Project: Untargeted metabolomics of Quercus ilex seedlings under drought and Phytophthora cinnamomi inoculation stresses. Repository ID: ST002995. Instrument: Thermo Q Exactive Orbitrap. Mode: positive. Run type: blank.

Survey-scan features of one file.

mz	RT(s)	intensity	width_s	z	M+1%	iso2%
98.9839	6	3.8e7	23	-	-	-
116.9856	7	2.5e6	12	-	-	-
116.9857	17	2.4e6	3	-	-	-
129.0543	20	2.3e6	5	-	-	-
161.9693	23	3.3e6	26	-	-	-
184.9852	23	3.7e6	26	-	-	-
191.9716	23	3.8e6	5	-	-	-
200.9722	23	2.6e6	4	-	-	-
139.0179	24	7.4e6	3	1	2	-
153.0335	24	4.8e6	3	-	-	-
167.9712	24	2.6e6	32	-	-	-
181.0284	24	2.6e6	2	-	-	-
163.0179	24	2.4e6	3	-	-	-
190.9895	24	2.4e6	2	-	-	-
135.0230	24	2.2e6	3	-	-	-
125.0387	24	2.0e7	3	1	2	1
149.0023	24	1.8e7	3	1	4	3
111.0231	24	1.6e7	3	-	-	-
102.9701	24	1.3e7	1	-	-	-
121.0074	24	1.0e7	3	1	2	12
93.0125	24	4.6e6	3	-	-	-
167.0128	24	4.2e6	2	-	-	-
84.9595	25	1.8e7	1	1	1	-
198.9848	25	3.8e6	3	-	-	-
129.0543	25	2.2e6	3	-	-	-
116.9857	25	3.7e7	2	1	2	7
102.9701	25	3.1e7	2	1	1	1
119.0187	25	2.2e7	2	1	13	15
134.9962	25	1.7e7	2	1	2	-
120.9806	25	1.3e7	2	-	-	-
133.0344	25	1.3e7	2	1	12	14
105.0031	25	9.2e6	2	1	12	14
101.0082	25	8.8e6	2	1	2	13
125.9860	25	7.9e6	2	1	3	9
148.9755	25	7.1e6	2	-	-	-
149.0119	25	6.0e6	2	-	-	-
128.0190	25	4.8e6	2	1	3	16
162.9911	25	4.6e6	2	-	-	-
86.9925	25	3.9e6	2	-	-	-
142.0347	25	3.7e6	2	1	9	14
132.9580	25	2.9e6	5	-	-	-
147.0136	25	2.5e6	2	1	14	-
184.9692	25	2.2e6	2	1	11	-
150.9686	25	2.1e6	5	-	-	-
214.9624	25	2.1e6	3	-	-	-
168.9570	25	2.0e6	2	-	-	-
110.0085	25	2.0e6	2	1	14	16
182.9021	25	1.4e7	2	-	-	-
130.9649	25	7.4e6	2	-	-	-
200.9468	25	4.0e6	3	-	-	-
172.9520	25	4.0e6	3	-	-	-
141.9584	25	3.5e6	5	-	-	-
154.9414	25	3.2e6	2	-	-	-
143.9966	25	3.2e6	2	-	-	-
154.9071	25	3.2e6	2	-	-	-
186.9675	25	3.2e6	3	-	-	-
113.9635	25	2.8e6	33	-	-	-
127.0344	25	2.7e6	2	-	-	-
109.9784	25	2.1e6	2	-	-	-
181.9025	25	2.1e6	2	-	-	-
120.9659	27	3.6e6	3	-	-	-
142.9478	27	3.5e6	2	-	-	-
140.0680	27	2.3e6	2	1	7	-
185.0416	27	2.2e6	2	1	7	-
90.9764	27	2.1e6	2	-	-	-
144.0629	28	5.1e6	2	-	-	-
104.1068	28	4.3e6	2	1	6	-
122.0810	28	3.7e6	2	1	4	-
98.9840	29	3.2e7	2	-	-	-
187.0575	30	1.3e7	2	1	6	-
118.0860	30	8.4e6	301	1	6	-
203.0524	30	6.6e6	2	1	7	-
129.0544	30	3.9e6	6	1	7	-
182.1021	30	2.8e6	2	-	-	-
263.0523	30	2.3e6	2	-	-	-
138.0548	30	2.6e6	2	-	-	-
215.0524	31	1.1e7	2	1	7	-
193.0705	31	8.3e6	2	1	7	-
365.1050	31	6.8e6	2	1	14	-
152.0471	31	3.4e6	2	-	-	-
210.0969	31	3.4e6	2	1	8	-
111.0439	31	2.1e6	4	1	6	-
139.0388	31	2.0e6	3	-	-	-
194.1174	31	1.1e7	2	1	11	-
102.1276	31	9.8e6	2	1	6	-
163.9763	32	3.8e7	26	-	-	-
104.9632	32	4.2e6	6	-	-	-
178.1223	32	2.8e6	2	1	11	-
196.0027	32	7.6e6	13	1	4	-
118.9788	32	4.3e6	3	-	-	-
116.9857	33	4.2e6	32	-	-	-
175.9849	33	2.6e6	22	1	5	-
173.0285	35	5.3e6	40	1	4	8
98.9840	36	4.3e7	8	-	-	-
98.9840	38	4.0e7	1	-	-	-
98.9840	41	4.3e7	3	-	-	-
163.9764	41	3.1e7	3	-	-	-
163.9763	42	3.0e7	4	-	-	-
163.9764	52	2.6e7	8	-	-	-
163.9763	61	2.5e7	2	-	-	-
98.9840	62	3.7e7	2	-	-	-
163.9763	63	2.5e7	5	-	-	-
116.9857	66	2.1e6	21	-	-	-
163.9763	84	2.1e7	19	-	-	-
98.9840	91	4.0e7	1	1	0	-
98.9840	91	3.6e7	2	1	0	-
98.9840	103	4.0e7	11	1	0	-
149.9608	103	1.4e7	113	1	2	-
167.9713	103	4.7e6	87	-	-	-
129.0544	103	2.3e6	41	-	-	-
177.9556	105	4.8e6	72	-	-	-
144.9972	105	2.3e6	78	-	-	-
172.9921	108	2.2e6	71	-	-	-
215.9114	108	2.0e6	46	-	-	-
135.9452	110	6.3e6	25	-	-	-
163.9400	111	3.4e6	25	-	-	-
153.9556	111	3.2e6	26	-	-	-
158.9611	114	4.4e6	34	1	3	-
206.0445	115	2.8e6	50	-	-	-
73.0646	117	2.4e6	126	-	-	-
114.9713	122	2.2e6	68	-	-	-
102.9700	123	2.5e6	48	-	-	-
129.0544	123	2.2e6	297	-	-	-
98.9840	135	3.4e7	3	-	-	-
163.9763	136	2.0e7	7	-	-	-
116.9857	137	2.1e6	11	-	-	-
194.1173	138	2.6e6	31	-	-	-
98.9840	145	3.5e7	9	-	-	-
102.9701	149	2.6e6	205	-	-	-
163.9764	151	2.8e7	17	-	-	-
134.9963	151	2.0e6	6	-	-	-
98.9840	154	3.3e7	7	-	-	-
134.9962	154	2.1e6	4	-	-	-
163.9764	156	2.8e7	4	-	-	-
98.9840	157	3.1e7	2	-	-	-
163.9763	162	3.0e7	2	-	-	-
134.9962	163	2.5e6	9	-	-	-
98.9840	163	3.2e7	2	-	-	-
163.9764	168	3.0e7	6	-	-	-
134.9963	168	2.5e6	3	-	-	-
98.9840	170	2.9e7	1	-	-	-
163.9763	171	3.1e7	3	-	-	-
98.9840	172	2.9e7	2	-	-	-
163.9764	176	3.1e7	6	-	-	-
98.9840	178	3.0e7	8	-	-	-
98.9840	181	3.0e7	3	-	-	-
98.9840	182	2.9e7	1	-	-	-
163.9764	183	3.3e7	15	-	-	-
98.9840	184	3.1e7	2	-	-	-
104.9632	184	4.0e6	164	-	-	-
134.9963	184	2.9e6	18	-	-	-
181.9869	188	5.0e6	167	-	-	-
134.9962	188	3.0e6	2	-	-	-
98.9840	188	3.1e7	7	-	-	-
161.9810	189	2.2e6	270	-	-	-
134.9962	190	2.9e6	2	-	-	-
98.9840	191	3.0e7	3	-	-	-
98.9840	196	2.7e7	2	-	-	-
134.9962	198	3.4e6	9	-	-	-
98.9840	200	2.8e7	5	-	-	-
134.9963	203	3.5e6	1	-	-	-
98.9840	203	2.6e7	1	-	-	-
163.9764	204	3.3e7	18	-	-	-
134.9962	204	3.5e6	1	-	-	-
134.9963	208	3.9e6	4	-	-	-
98.9840	208	2.6e7	5	-	-	-
116.9857	209	1.1e7	43	-	-	-
177.9920	212	2.6e6	227	-	-	-
163.9764	213	3.2e7	17	-	-	-
134.9963	213	4.3e6	6	-	-	-
116.9857	214	1.2e7	7	-	-	-
134.9962	215	4.0e6	2	-	-	-
116.9857	217	1.2e7	1	-	-	-
98.9840	217	2.3e7	2	-	-	-
134.9962	219	4.4e6	3	-	-	-
134.9962	220	4.5e6	1	-	-	-
130.1588	221	2.4e6	15	-	-	-
291.0860	222	8.1e6	3	1	16	2
311.0522	222	2.3e6	4	1	15	-
134.9962	227	4.7e6	7	-	-	-
261.1305	227	2.0e6	3	1	11	-
98.9840	229	2.4e7	17	-	-	-
163.9764	230	3.2e7	17	-	-	-
134.9962	237	4.6e6	3	-	-	-
130.1589	239	3.5e6	6	1	9	-
116.9857	239	1.5e7	23	-	-	-
173.0285	239	5.6e6	238	-	-	-
134.9963	239	4.9e6	6	-	-	-
98.9841	241	2.1e7	2	-	-	-
134.9962	244	4.9e6	2	-	-	-
134.9963	245	4.9e6	2	-	-	-
116.9857	249	1.7e7	9	-	-	-
163.9764	249	3.1e7	7	-	-	-
134.9963	252	5.0e6	7	-	-	-
98.9840	255	2.2e7	7	-	-	-
163.9764	256	3.0e7	10	-	-	-
116.9857	256	1.7e7	5	-	-	-
134.9962	257	5.2e6	4	-	-	-
84.9595	259	4.5e6	82	-	-	-
125.0387	259	4.1e6	295	-	-	-
116.9857	263	1.8e7	4	-	-	-
134.9962	263	5.4e6	6	-	-	-
163.9763	265	3.0e7	5	-	-	-
215.9478	265	2.3e6	258	-	-	-
163.9763	267	3.0e7	4	-	-	-
98.9840	267	2.2e7	4	-	-	-
98.9840	271	2.2e7	6	-	-	-
163.9763	271	3.0e7	5	-	-	-
91.0388	272	2.0e6	329	-	-	-
116.9857	273	2.0e7	11	-	-	-
134.9962	274	5.5e6	10	-	-	-
98.9840	275	2.1e7	7	-	-	-
116.9857	278	2.0e7	4	-	-	-
134.9962	278	5.6e6	4	-	-	-
116.9857	281	2.1e7	1	-	-	-
134.9962	284	5.9e6	9	-	-	-
163.9763	285	2.9e7	13	-	-	-
116.9857	285	2.2e7	4	-	-	-
98.9840	285	2.0e7	5	-	-	-
84.9595	286	5.1e6	27	-	-	-
116.9857	287	2.2e7	2	-	-	-
98.9840	288	2.0e7	9	-	-	-
196.0027	288	1.3e7	280	-	-	-
134.9962	288	5.9e6	3	-	-	-
136.9894	288	3.3e6	247	-	-	-
87.0803	294	6.2e6	201	-	-	-
116.9857	295	2.4e7	11	-	-	-
134.9962	295	5.9e6	4	-	-	-
98.9840	296	1.9e7	2	-	-	-
134.9962	298	6.0e6	3	-	-	-
163.9763	298	2.8e7	13	-	-	-
84.9595	298	5.5e6	1	-	-	-
98.9840	299	1.9e7	1	-	-	-
98.9840	299	1.8e7	1	-	-	-
98.9840	300	1.9e7	1	-	-	-
134.9962	301	6.1e6	7	-	-	-
98.9840	302	1.9e7	3	-	-	-
116.9857	302	2.5e7	5	-	-	-
98.9840	307	1.9e7	2	-	-	-
84.9595	307	5.8e6	8	-	-	-
134.9962	307	5.8e6	2	-	-	-
84.9595	308	5.8e6	3	-	-	-
98.9840	309	1.8e7	3	-	-	-
98.9840	311	1.9e7	4	-	-	-
118.9788	311	1.2e7	366	-	-	-
163.9764	312	2.6e7	11	-	-	-
116.9857	313	2.7e7	11	-	-	-
134.9962	315	6.2e6	7	-	-	-
98.9840	317	1.8e7	8	-	-	-
116.9857	318	2.7e7	6	-	-	-
116.9857	320	2.8e7	1	-	-	-
163.9763	320	2.6e7	15	-	-	-
116.9857	324	2.9e7	5	1	0	-
98.9840	324	1.8e7	3	-	-	-
116.9857	327	2.9e7	3	-	-	-
84.9595	327	6.2e6	12	-	-	-
98.9840	327	1.7e7	2	-	-	-
116.9857	329	3.0e7	1	-	-	-
98.9841	330	1.6e7	2	-	-	-
116.9857	332	3.1e7	3	-	-	-
98.9840	334	1.6e7	2	-	-	-
116.9857	336	3.1e7	3	-	-	-
163.9763	337	2.5e7	8	-	-	-
116.9857	338	3.2e7	4	1	0	-
84.9595	338	6.7e6	8	-	-	-
116.9857	341	3.2e7	2	-	-	-
84.9595	341	6.5e6	3	-	-	-
134.9962	341	6.8e6	22	-	-	-
134.9962	343	6.7e6	2	-	-	-
116.9857	343	3.3e7	2	-	-	-
163.9764	343	2.4e7	5	-	-	-
84.9595	343	6.9e6	5	-	-	-
116.9857	346	3.3e7	3	-	-	-
98.9840	346	1.6e7	3	-	-	-
134.9963	346	6.5e6	3	-	-	-
116.9857	348	3.3e7	4	-	-	-
84.9595	351	7.0e6	6	-	-	-
98.9841	354	1.5e7	2	-	-	-
116.9857	356	3.5e7	3	-	-	-
134.9963	358	6.8e6	7	-	-	-
163.9764	360	2.2e7	10	-	-	-
98.9841	360	1.5e7	1	-	-	-
116.9857	361	3.6e7	5	-	-	-
84.9595	361	7.6e6	11	-	-	-
116.9857	363	3.7e7	3	-	-	-
116.9857	366	3.6e7	2	-	-	-
134.9963	366	6.8e6	7	-	-	-
98.9841	367	1.5e7	2	-	-	-
125.9860	368	3.5e6	63	-	-	-
134.9963	371	6.8e6	5	-	-	-
116.9857	371	3.8e7	5	-	-	-
84.9595	371	8.0e6	13	1	1	-
134.9963	373	7.0e6	1	-	-	-
116.9857	373	3.8e7	1	-	-	-
163.9764	375	2.1e7	102	-	-	-
134.9963	375	7.1e6	3	-	-	-
134.9963	378	7.0e6	2	-	-	-
84.9595	379	8.2e6	3	-	-	-
211.0937	379	2.1e6	4	1	10	-
134.9963	380	6.9e6	3	-	-	-
134.9963	384	7.1e6	13	-	-	-
116.9857	391	4.3e7	12	-	-	-
240.1566	393	2.8e6	3	1	11	-
84.9595	395	8.6e6	14	-	-	-
116.9857	396	4.4e7	6	-	-	-
182.0232	396	2.3e6	301	-	-	-
125.9861	399	5.0e6	28	-	-	-
125.9860	407	5.5e6	9	-	-	-
236.1673	409	2.2e6	42	-	-	-
84.9595	410	9.5e6	4	-	-	-
117.0908	410	2.1e6	27	1	6	-
84.9595	413	9.3e6	3	-	-	-
125.9860	413	5.8e6	6	-	-	-
84.9595	415	8.8e6	2	-	-	-
125.9861	417	6.0e6	4	-	-	-
84.9595	420	9.4e6	5	-	-	-
125.9861	420	6.2e6	4	-	-	-
125.9861	423	6.4e6	3	-	-	-
133.0344	427	1.2e7	138	-	-	-
125.9861	427	6.7e6	3	-	-	-
84.9595	427	9.1e6	2	-	-	-
127.9791	429	2.2e6	409	-	-	-
84.9595	430	9.7e6	3	-	-	-
125.9861	430	6.7e6	2	-	-	-
125.9861	432	6.8e6	3	-	-	-
84.9595	434	1.0e7	1	-	-	-
125.9861	434	7.0e6	2	-	-	-
217.1196	435	2.6e6	3	1	12	-
84.9595	435	9.8e6	2	-	-	-
125.9860	439	7.4e6	5	-	-	-
84.9595	440	1.0e7	1	-	-	-
84.9595	443	1.1e7	2	-	-	-
125.9860	446	7.8e6	3	-	-	-
84.9595	447	1.1e7	4	-	-	-
84.9595	449	1.1e7	2	-	-	-
213.1457	451	3.5e6	3	1	10	-
84.9595	454	1.1e7	2	-	-	-
125.9860	454	8.2e6	6	-	-	-
84.9595	457	1.1e7	3	-	-	-
245.0781	458	4.5e6	3	1	12	-
84.9595	459	1.1e7	5	-	-	-
84.9595	464	1.1e7	2	-	-	-
84.9595	465	1.1e7	2	-	-	-
180.1356	466	6.9e6	3	1	9	-
158.1537	467	1.8e7	3	1	9	-
84.9595	470	1.1e7	2	-	-	-
125.9861	472	9.1e6	19	-	-	-
84.9595	474	1.2e7	4	-	-	-
125.9861	476	8.9e6	2	-	-	-
84.9595	477	1.2e7	2	-	-	-
125.9861	478	9.3e6	2	-	-	-
282.2037	482	1.0e7	3	1	15	1
250.1774	482	5.7e6	4	1	13	-
228.1956	482	5.1e6	4	1	14	-
125.9861	484	9.5e6	6	-	-	-
84.9595	487	1.3e7	11	-	-	-
239.1250	488	2.1e6	3	1	12	-
84.9595	493	1.4e7	6	-	-	-
125.9861	498	9.6e6	59	-	-	-
259.0937	501	2.4e6	4	1	15	-
84.9595	503	1.4e7	7	-	-	-
84.9595	506	1.5e7	8	-	-	-
249.1094	511	2.4e6	3	1	12	-
317.1720	513	1.1e7	3	1	18	2
277.1795	513	5.3e6	3	1	17	-
140.0680	514	2.4e6	216	-	-	-
245.1146	516	1.3e7	3	1	13	-
105.0333	517	3.5e6	3	1	7	-
84.9595	521	1.5e7	11	-	-	-
253.1406	521	3.5e6	3	1	13	-
239.1615	522	1.1e7	4	1	13	-
214.2526	523	2.9e6	3	1	16	-
200.2370	527	6.9e6	3	1	14	-
84.9595	529	1.6e7	5	-	-	-
230.2475	530	5.6e6	3	1	14	-
84.9595	534	1.6e7	6	-	-	-
359.2399	542	6.6e6	3	1	18	-
133.0344	543	2.1e7	110	-	-	-
304.2995	543	7.9e6	3	1	22	2
354.2845	543	4.5e6	3	1	20	-
84.9595	543	1.6e7	2	-	-	-
125.9861	544	8.8e6	1	-	-	-
84.9595	546	1.7e7	8	-	-	-
173.9846	548	2.6e6	71	-	-	-
235.1690	552	3.9e6	3	1	17	-
84.9595	557	1.6e7	3	-	-	-
365.2770	558	2.5e6	3	1	20	-
84.9595	559	1.7e7	5	-	-	-
125.9861	559	8.9e6	16	-	-	-
267.1563	560	2.1e6	3	1	19	-
84.9595	563	1.8e7	3	-	-	-
125.9861	563	9.0e6	13	-	-	-
228.2682	566	3.1e6	3	1	17	-
258.2788	568	2.7e6	3	1	17	-
289.1535	568	2.6e6	3	1	15	-
142.0347	569	3.0e6	176	1	11	-
84.9595	571	1.8e7	6	-	-	-
74.0963	571	4.5e6	104	-	-	-
335.1251	572	8.1e7	3	1	20	2
313.1431	572	2.4e7	3	1	21	3
